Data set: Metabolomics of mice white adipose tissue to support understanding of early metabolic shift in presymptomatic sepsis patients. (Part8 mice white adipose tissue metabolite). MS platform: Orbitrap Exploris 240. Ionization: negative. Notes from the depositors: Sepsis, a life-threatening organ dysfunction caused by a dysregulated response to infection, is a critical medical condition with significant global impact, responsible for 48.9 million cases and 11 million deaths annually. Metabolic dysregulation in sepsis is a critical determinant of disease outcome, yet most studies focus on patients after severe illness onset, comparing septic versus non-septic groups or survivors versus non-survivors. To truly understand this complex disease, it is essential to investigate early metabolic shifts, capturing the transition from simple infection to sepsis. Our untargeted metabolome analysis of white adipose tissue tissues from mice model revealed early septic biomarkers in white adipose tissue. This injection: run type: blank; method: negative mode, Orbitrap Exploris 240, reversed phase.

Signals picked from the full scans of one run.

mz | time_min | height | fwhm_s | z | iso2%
334.824 | 0.03 | 1.1e5 | 6 | - | -
238.937 | 0.08 | 3.9e4 | 7 | - | -
131.951 | 0.09 | 6.0e4 | 10 | - | -
262.858 | 0.09 | 4.5e4 | 17 | - | -
509.797 | 0.09 | 3.5e4 | 9 | - | -
344.829 | 0.09 | 3.2e4 | 22 | - | -
172.930 | 0.09 | 2.7e4 | 8 | - | -
181.907 | 0.09 | 2.6e4 | 6 | - | -
150.983 | 0.10 | 1.1e5 | 22 | - | -
232.931 | 0.10 | 6.9e4 | 25 | - | -
178.988 | 0.10 | 2.8e4 | 6 | - | -
102.934 | 0.11 | 1.0e5 | 50 | - | -
100.953 | 0.11 | 5.0e4 | 8 | - | -
496.790 | 0.11 | 4.6e4 | 54 | - | -
525.808 | 0.11 | 3.6e4 | 13 | - | -
128.878 | 0.12 | 7.9e4 | 36 | - | -
349.868 | 0.12 | 7.8e4 | 15 | - | -
274.859 | 0.12 | 7.3e4 | 56 | - | -
408.789 | 0.12 | 4.8e4 | 11 | - | -
147.939 | 0.12 | 4.6e4 | 14 | - | -
556.720 | 0.12 | 3.9e4 | 17 | - | -
185.947 | 0.12 | 3.0e4 | 15 | - | -
451.791 | 0.12 | 2.7e4 | 13 | - | -
330.887 | 0.13 | 6.5e4 | 15 | - | -
554.720 | 0.13 | 6.0e4 | 13 | - | -
100.904 | 0.13 | 5.9e4 | 15 | - | -
298.835 | 0.13 | 5.8e4 | 15 | - | -
484.789 | 0.13 | 4.9e4 | 21 | - | -
492.795 | 0.13 | 3.1e4 | 5 | - | -
89.941 | 0.13 | 2.7e4 | 13 | - | -
420.790 | 0.13 | 2.6e4 | 20 | - | -
539.788 | 0.13 | 2.5e4 | 10 | - | -
184.957 | 0.15 | 6.4e4 | 18 | - | -
611.717 | 0.15 | 5.9e4 | 10 | 1 | 35
654.720 | 0.15 | 4.4e4 | 14 | - | -
339.838 | 0.15 | 4.0e4 | 10 | - | -
196.805 | 0.15 | 3.7e4 | 9 | - | -
599.717 | 0.15 | 2.6e4 | 21 | - | -
494.790 | 0.16 | 1.1e5 | 19 | 1 | -
138.907 | 0.16 | 6.8e4 | 27 | - | -
108.936 | 0.16 | 3.4e4 | 17 | - | -
476.818 | 0.16 | 3.3e4 | 15 | - | -
486.786 | 0.16 | 2.5e4 | 21 | - | -
658.716 | 0.16 | 2.5e4 | 14 | - | -
227.879 | 0.17 | 2.9e4 | 21 | - | -
646.686 | 0.17 | 2.9e4 | 9 | - | -
147.942 | 0.18 | 4.1e4 | 18 | - | -
453.786 | 0.19 | 7.1e4 | 54 | - | -
198.803 | 0.19 | 4.3e4 | 13 | - | -
447.815 | 0.19 | 3.3e4 | 16 | - | -
100.905 | 0.20 | 1.1e5 | 16 | - | -
236.759 | 0.20 | 7.0e4 | 13 | - | -
210.884 | 0.20 | 6.8e4 | 15 | - | -
255.770 | 0.20 | 6.5e4 | 13 | - | -
270.866 | 0.20 | 4.5e4 | 25 | - | -
212.882 | 0.20 | 4.2e4 | 45 | - | -
320.859 | 0.20 | 4.0e4 | 12 | - | -
123.911 | 0.20 | 2.9e4 | 16 | - | -
260.838 | 0.20 | 2.8e4 | 11 | - | -
178.815 | 0.20 | 2.7e4 | 12 | - | -
215.926 | 0.22 | 4.8e4 | 29 | - | -
257.768 | 0.22 | 3.2e4 | 17 | - | -
117.936 | 0.23 | 3.9e4 | 16 | - | -
562.728 | 0.24 | 4.1e4 | 21 | 1 | -
98.957 | 0.24 | 2.4e4 | 23 | - | -
334.838 | 0.25 | 1.2e5 | 28 | - | -
197.940 | 0.25 | 1.1e5 | 48 | - | -
416.797 | 0.25 | 8.1e4 | 31 | - | -
200.933 | 0.25 | 7.8e4 | 43 | - | -
263.866 | 0.25 | 4.3e4 | 24 | - | -
180.879 | 0.25 | 2.9e4 | 25 | - | -
126.881 | 0.26 | 1.2e5 | 38 | - | -
342.871 | 0.26 | 3.8e4 | 28 | - | -
343.870 | 0.26 | 3.6e4 | 19 | - | -
169.945 | 0.26 | 3.5e4 | 35 | - | -
183.848 | 0.26 | 3.1e4 | 50 | - | -
168.946 | 0.28 | 3.6e4 | 35 | - | -
253.773 | 0.28 | 3.5e4 | 17 | - | -
406.768 | 0.28 | 2.6e4 | 22 | - | -
301.885 | 0.29 | 3.0e4 | 27 | - | -
459.799 | 0.30 | 3.5e4 | 35 | - | -
345.868 | 0.30 | 3.5e4 | 20 | - | -
414.802 | 0.30 | 2.6e4 | 19 | - | -
172.938 | 0.31 | 4.4e4 | 38 | - | -
142.947 | 0.32 | 5.1e4 | 33 | - | -
188.908 | 0.32 | 2.9e4 | 40 | - | -
199.936 | 0.34 | 7.3e4 | 33 | - | -
346.865 | 0.34 | 5.3e4 | 54 | - | -
460.799 | 0.34 | 2.9e4 | 13 | - | -
196.941 | 0.35 | 1.1e5 | 49 | - | -
543.803 | 0.36 | 3.6e4 | 25 | - | -
336.835 | 0.38 | 4.5e4 | 39 | - | -
424.805 | 0.40 | 3.6e4 | 26 | - | -
171.941 | 0.40 | 3.0e4 | 21 | - | -
462.797 | 0.41 | 3.3e4 | 49 | - | -
126.952 | 0.41 | 2.7e4 | 35 | - | -
232.859 | 0.47 | 2.7e4 | 4 | - | -
315.864 | 0.49 | 1.1e5 | 46 | - | -
464.796 | 0.49 | 3.6e4 | 28 | - | -
141.868 | 0.51 | 3.3e4 | 24 | - | -
